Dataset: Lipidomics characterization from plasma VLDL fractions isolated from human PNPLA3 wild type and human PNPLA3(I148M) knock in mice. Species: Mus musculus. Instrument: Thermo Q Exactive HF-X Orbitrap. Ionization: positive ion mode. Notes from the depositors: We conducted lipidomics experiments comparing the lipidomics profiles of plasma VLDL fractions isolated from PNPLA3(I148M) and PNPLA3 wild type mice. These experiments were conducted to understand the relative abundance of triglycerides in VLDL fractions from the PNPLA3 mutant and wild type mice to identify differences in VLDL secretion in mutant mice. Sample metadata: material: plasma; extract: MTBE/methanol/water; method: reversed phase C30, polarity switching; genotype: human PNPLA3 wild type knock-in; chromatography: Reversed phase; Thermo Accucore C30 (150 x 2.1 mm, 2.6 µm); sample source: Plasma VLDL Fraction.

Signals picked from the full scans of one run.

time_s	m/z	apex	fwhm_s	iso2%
75	279.093	5.1e5	10	-
76	357.956	1.7e6	9	56
76	228.196	1.4e6	13	-
76	250.178	7.1e5	13	-
79	317.136	1.4e6	12	-
80	230.190	6.2e5	7	-
81	299.183	9.4e5	10	-
83	225.196	3.4e6	6	3
83	249.206	1.1e6	6	-
83	271.188	6.5e5	6	-
83	266.232	5.9e5	7	-
84	244.206	1.3e7	4	2
84	332.149	6.2e6	9	3
84	315.122	2.5e6	9	-
85	337.104	2.1e7	9	3
85	360.180	1.5e6	10	-
85	353.078	7.6e5	8	-
88	288.290	6.9e5	13	-
90	272.258	6.2e5	11	-
95	230.248	1.2e6	11	-
97	403.389	8.0e5	9	-
98	304.300	6.9e5	13	-
98	306.264	2.3e6	8	2
104	429.405	8.4e5	12	-
106	381.110	5.0e5	10	-
106	343.154	3.0e6	10	3
107	365.136	1.1e7	10	3
107	360.180	4.6e6	10	3
107	388.212	1.5e6	10	4
107	431.218	7.2e5	10	-
110	310.180	7.7e5	10	-
110	232.112	5.0e5	8	-
110	426.343	4.9e5	11	-
113	267.172	4.9e6	9	-
114	455.421	5.6e5	13	-
118	399.251	7.3e5	10	-
120	279.159	2.4e6	9	-
120	301.141	5.4e5	10	-
126	431.421	1.0e7	9	4
133	332.331	1.7e6	13	-
136	457.436	9.9e6	13	5
140	403.233	7.9e5	11	-
140	425.214	7.8e5	11	-
143	387.394	8.8e5	11	-
153	413.410	9.3e5	29	-
163	355.934	6.7e5	261	-
165	330.337	1.1e6	8	-
178	356.352	9.5e5	9	-
183	459.452	8.0e6	10	5
183	353.936	1.5e6	262	-
188	415.426	5.3e5	11	-
189	496.340	8.2e5	10	-
189	556.442	6.7e5	298	-
193	512.416	7.0e5	279	-
194	468.390	7.3e5	303	-
201	529.400	2.5e7	10	5
201	464.358	1.6e6	12	4
201	528.394	1.6e6	11	-
209	487.352	1.6e6	10	4
209	588.447	7.3e5	8	-
212	544.421	1.2e6	8	7
213	425.287	8.0e5	12	-
213	420.332	7.7e5	12	-
215	500.395	2.0e6	9	5
218	456.368	2.0e6	9	5
219	654.332	7.3e5	13	9
221	412.342	1.2e6	8	-
229	636.424	9.7e5	20	9
246	358.368	9.3e5	8	-
251	284.295	1.7e6	187	-
252	312.362	5.4e5	12	-
287	584.474	7.4e5	203	-
291	354.300	9.6e5	10	-
294	524.371	6.0e5	12	-
297	496.421	8.2e5	201	-
297	452.395	6.9e5	205	-
316	382.441	1.4e6	85	-
365	339.287	5.6e5	9	-
385	284.295	3.1e6	10	-
407	702.537	6.1e5	237	-
409	391.284	3.8e6	9	-
409	413.266	2.4e6	9	-
409	454.293	6.1e5	8	-
416	393.298	1.6e6	6	-
416	371.316	7.9e5	7	-
419	658.510	9.8e5	231	-
435	699.604	1.1e6	92	-
436	723.602	7.3e6	47	13
436	721.586	7.5e5	45	-
436	701.620	1.7e7	47	-
436	540.447	8.5e5	206	-
436	746.676	5.0e5	46	-
437	789.683	1.2e6	46	-
437	745.657	7.2e5	47	-
439	718.647	8.2e5	47	-
440	703.631	5.4e6	107	-
440	790.686	6.4e5	46	-
443	681.651	6.5e6	45	12
443	704.635	2.0e6	107	-
443	702.214	5.2e5	8	41
445	338.342	1.7e6	155	-
445	705.639	5.2e5	44	-
458	312.326	1.5e6	6	-
494	312.326	7.1e5	5	-
500	729.651	5.5e5	50	-
577	466.535	5.5e5	7	-
610	679.576	1.4e6	39	-
611	658.597	1.2e6	37	-
614	657.594	2.5e6	39	-
614	659.604	5.9e5	41	-
616	393.339	1.1e6	4	-
622	637.625	6.8e5	40	-
628	801.599	5.8e5	10	-
651	683.609	6.0e5	53	-
655	801.599	5.9e5	10	-
658	393.339	9.7e5	4	-
658	493.473	6.5e5	262	-
674	494.566	2.6e6	8	7
720	703.655	1.6e6	23	-
721	730.682	6.4e5	19	-
728	687.635	6.5e6	28	9
728	705.590	5.0e5	18	-
729	744.672	5.6e5	30	-
730	685.625	2.6e7	27	-
730	707.607	1.6e7	30	13
730	806.570	1.3e7	10	14
730	773.688	3.4e6	29	-
730	703.576	1.5e6	12	-
730	770.690	5.6e5	30	-
731	702.652	4.1e6	25	-
731	755.557	5.2e5	8	-
732	828.552	5.2e5	7	-
734	376.395	8.0e6	7	4
734	665.656	7.5e6	24	12
734	267.106	5.1e6	12	-
734	253.091	5.0e6	12	6
734	832.586	1.9e6	7	13
734	667.614	1.5e6	27	-
735	760.630	4.1e6	6	10
735	521.505	8.0e5	225	-
736	738.648	8.6e7	8	11
736	737.641	3.6e6	8	-
738	369.351	1.5e6	6	-
738	745.696	6.8e5	26	-
738	775.695	5.4e5	29	-
739	759.588	2.0e7	7	11
739	570.547	1.5e7	6	7
739	742.561	3.9e6	7	12
739	724.606	3.5e6	16	5
739	729.662	2.5e6	15	13
739	764.544	1.6e6	8	11
739	745.656	1.2e6	9	15
739	758.582	1.2e6	6	-
739	789.683	8.3e5	16	18
739	569.541	7.6e5	6	-
739	743.678	7.4e5	19	-
739	859.762	6.3e5	27	-
740	830.625	8.5e5	7	-
754	782.570	1.2e7	11	13
759	808.586	1.6e6	11	14
759	209.101	5.9e5	44	-
768	758.570	2.2e7	11	13
772	522.598	7.8e6	7	7
772	784.586	1.9e6	13	13
773	663.454	7.7e6	21	-
773	685.436	2.6e6	23	-
773	723.513	1.4e6	22	-
773	726.463	7.8e5	20	-
775	680.481	6.0e6	22	13
775	801.495	5.8e5	18	-
775	665.461	8.8e5	22	-
783	748.522	6.7e5	21	24
786	723.602	7.9e6	20	-
786	751.518	3.7e6	27	-
786	747.523	1.2e6	14	-
786	707.491	7.4e5	28	-
789	753.614	2.7e8	11	11
789	752.608	1.8e7	10	-
789	775.595	1.1e7	8	12
789	789.683	1.4e6	10	21
789	772.585	6.3e5	7	-
790	776.098	8.9e5	7	-
790	751.600	6.9e5	11	-
790	843.584	5.2e5	9	-
791	745.657	1.2e6	11	-
791	764.603	1.1e6	8	-
791	774.590	7.6e5	8	-
792	753.678	2.4e6	7	-
792	725.609	1.0e6	18	-
792	784.586	1.6e6	11	-
792	729.661	7.2e5	13	-
794	724.605	3.9e6	20	-
795	679.576	5.7e5	21	-
809	711.567	3.5e6	8	11
818	685.204	1.1e6	8	31
819	684.204	1.4e6	8	-
825	735.638	1.1e6	15	-
827	713.656	1.4e6	16	-
829	665.582	5.3e5	18	-
836	834.602	2.4e6	11	16
840	734.570	7.6e5	11	-
847	760.586	6.8e6	12	13
861	810.602	6.6e6	12	14
867	983.876	2.8e7	9	35
867	1005.858	1.3e7	10	25
867	1000.902	2.0e6	9	27
867	1071.940	1.9e6	9	30
867	1027.913	8.4e5	8	-
867	1021.831	7.2e5	9	32
868	550.629	7.9e6	8	8
868	1042.926	6.3e5	11	-
869	963.907	5.3e6	9	25
871	987.894	1.2e6	10	-
875	786.601	8.2e6	12	13
900	758.222	1.7e6	7	52
901	225.171	4.1e6	874	-
902	812.617	6.6e5	11	16
915	753.614	1.5e6	4	-
917	550.875	8.5e5	7	-
924	226.174	5.2e5	443	-
927	569.906	1.0e6	6	-
927	550.875	8.3e5	8	-
934	636.557	6.6e5	7	-
946	663.581	5.7e5	12	-
950	788.617	9.0e5	12	-
950	227.070	7.3e5	529	-
954	605.584	1.5e6	7	-
954	610.541	1.4e6	6	-
968	565.567	7.2e5	9	-
968	587.549	5.4e5	9	-
970	832.241	1.4e6	6	66
983	246.101	6.3e5	463	-
1018	906.260	1.3e6	6	75
1019	813.685	1.1e6	11	13
1025	686.657	2.8e6	7	9
1025	757.694	9.7e5	6	-
1025	691.612	3.7e6	8	11
1025	669.630	2.0e6	7	-
1025	649.661	1.0e6	8	-
1025	671.642	9.6e5	6	-
1025	369.352	6.6e5	11	-
1032	299.110	5.2e5	432	-
1032	787.668	5.1e5	10	-
1038	569.906	1.9e6	8	-
1038	573.901	1.2e6	8	-
1052	766.656	5.6e5	13	-
1056	980.279	1.2e6	5	94
1057	939.850	6.9e5	8	-
1058	961.832	9.1e5	7	23
1076	989.863	3.5e6	7	24
1076	967.881	3.3e6	7	54
1076	209.176	1.4e6	827	-
1076	947.912	1.2e6	6	19
1084	573.901	5.5e5	7	-
1084	569.906	5.4e5	9	-
1088	1054.298	1.1e6	6	89
1106	989.863	6.0e6	7	25
1107	967.881	5.9e6	7	46
1107	947.912	1.3e6	7	22
1107	984.907	1.0e6	5	-
1107	1055.945	6.1e5	7	34
1114	1129.318	1.1e6	6	66
1114	1128.317	8.5e5	6	-
1159	215.125	8.0e5	456	-
1171	679.576	6.2e5	260	-
1174	942.756	1.0e6	6	31
1176	992.771	8.0e5	5	28
1184	355.282	8.2e5	454	-
1188	968.771	1.4e6	6	31
1192	868.740	1.9e6	8	19
1192	873.695	5.9e5	8	-
1193	923.711	9.3e5	7	26
1194	918.755	3.3e6	7	27
1194	892.740	9.9e5	7	-
1199	894.755	3.9e6	7	22
1199	899.711	9.8e5	14	21
1199	944.771	8.1e6	6	24
1199	949.726	1.7e6	6	23
1199	1015.809	7.1e5	6	24
1203	327.250	2.3e6	451	-
1203	343.173	1.8e6	321	-
1204	408.309	1.1e6	288	-
1206	868.740	2.3e6	7	-
1206	994.786	7.8e5	6	-
1206	873.695	6.2e5	7	-
1206	842.724	6.2e5	7	-
1207	918.755	1.3e6	8	-
1208	968.771	2.0e6	5	-
1211	818.724	1.5e6	9	21
1211	991.810	6.3e5	11	-
1213	792.708	6.8e5	7	-
1215	849.695	9.6e5	17	-
1216	844.740	4.1e6	17	19
1217	870.755	1.4e7	9	20
1217	875.711	3.0e6	8	21
1217	941.792	1.4e6	8	24
1219	894.755	8.2e6	11	-
1219	899.711	1.5e6	12	-
1219	970.786	1.4e6	8	-
1219	965.792	6.7e5	11	-
1220	944.770	2.9e6	6	-
1220	949.727	5.1e5	5	-
1221	967.808	2.0e6	10	21
1222	896.771	2.2e7	10	21
1222	901.726	3.6e6	8	22
1226	868.739	8.0e5	7	-
1228	951.742	2.4e6	6	24
1228	946.787	2.3e7	5	26
1228	1017.824	1.7e6	5	29
1229	920.771	5.7e7	6	25
1229	870.755	2.3e7	6	18
1229	875.711	2.6e6	7	24
1229	941.792	1.6e6	7	17
1229	968.917	7.8e5	6	28
1229	908.771	6.9e5	8	-
1229	832.740	6.7e5	7	-
1229	973.802	6.4e5	10	-
1229	230.187	5.5e5	5	-
1230	925.726	5.8e6	6	-
1230	991.808	4.3e6	5	30
1230	941.704	7.5e5	6	36
1232	217.105	1.8e6	568	-
1233	884.771	1.4e6	7	22
1233	972.802	6.2e5	9	-
1234	858.755	1.8e6	7	-
1235	845.743	6.0e5	6	-
1238	927.742	2.6e6	9	-
1239	922.787	2.0e7	9	23
1239	993.824	1.5e6	10	26
1241	896.771	3.7e7	6	-
1241	901.726	4.7e6	6	-
1241	967.808	2.6e6	5	-
1241	794.723	9.6e5	7	-
1241	908.771	8.2e5	6	-
1241	917.701	5.4e5	7	-
1244	867.684	5.2e5	6	-
1245	846.755	4.7e7	6	18
1245	851.711	5.7e6	5	16
1245	917.792	3.7e6	6	19
1245	825.695	5.7e5	13	-
1246	820.739	4.9e6	11	17
1247	934.786	5.8e5	4	-
1247	601.519	5.2e5	6	-
1248	903.742	7.7e6	7	22
1248	870.756	9.2e5	6	-
1248	954.814	6.9e5	5	-
1248	965.829	6.7e5	11	-
1249	898.786	1.1e8	6	22
1249	969.824	7.3e6	6	27
1249	919.716	1.0e6	5	22
1249	424.363	9.9e5	727	-
1249	224.691	9.6e5	6	-
1249	224.698	8.7e5	6	-
1249	927.807	8.0e5	9	-
1249	224.953	6.8e5	7	-
1249	224.942	6.4e5	6	-
1249	227.175	5.9e5	5	-
1249	939.812	1.4e6	7	-
1249	941.825	1.1e6	6	-
1249	224.949	6.7e5	7	-
1249	751.518	6.6e5	61	-
1249	257.124	5.6e5	64	-
1250	872.771	2.2e8	6	20
1250	943.808	1.6e7	6	23
1250	877.726	1.5e7	8	20
1250	218.188	1.8e6	6	-
1250	218.194	1.6e6	6	-
1250	893.700	1.4e6	8	33
1250	915.814	1.3e6	6	-
1250	218.438	1.2e6	5	-
1250	218.445	1.1e6	5	-
1250	575.503	1.1e6	6	-
1250	914.819	9.0e5	4	-
1250	928.798	8.6e5	7	-
1250	599.503	7.9e5	6	-
1250	1029.882	7.6e5	6	-
1251	304.249	5.5e5	358	-
1254	948.802	1.6e7	6	-
1254	972.800	1.5e6	6	-
1254	953.758	9.8e5	6	-
1254	747.523	6.0e5	27	-
1255	700.631	1.1e6	7	-
1256	922.787	4.8e7	6	-
1256	1019.842	9.9e5	8	32
1257	927.742	4.2e6	7	-
1257	993.825	3.3e6	6	-
1257	910.787	7.7e5	14	-
1257	943.720	5.3e5	5	-
1257	808.739	5.1e5	12	-
1258	896.771	9.1e6	5	-
1258	974.818	2.0e6	6	35
1258	901.726	1.0e6	6	-
1258	967.807	6.4e5	5	-
1259	886.787	4.5e6	5	20
1259	891.742	5.3e5	5	-
1260	860.771	7.3e6	6	19
1260	851.680	9.0e5	9	-
1260	865.727	8.9e5	6	28
1260	369.351	5.7e5	7	-
1263	250.178	8.8e5	17	-
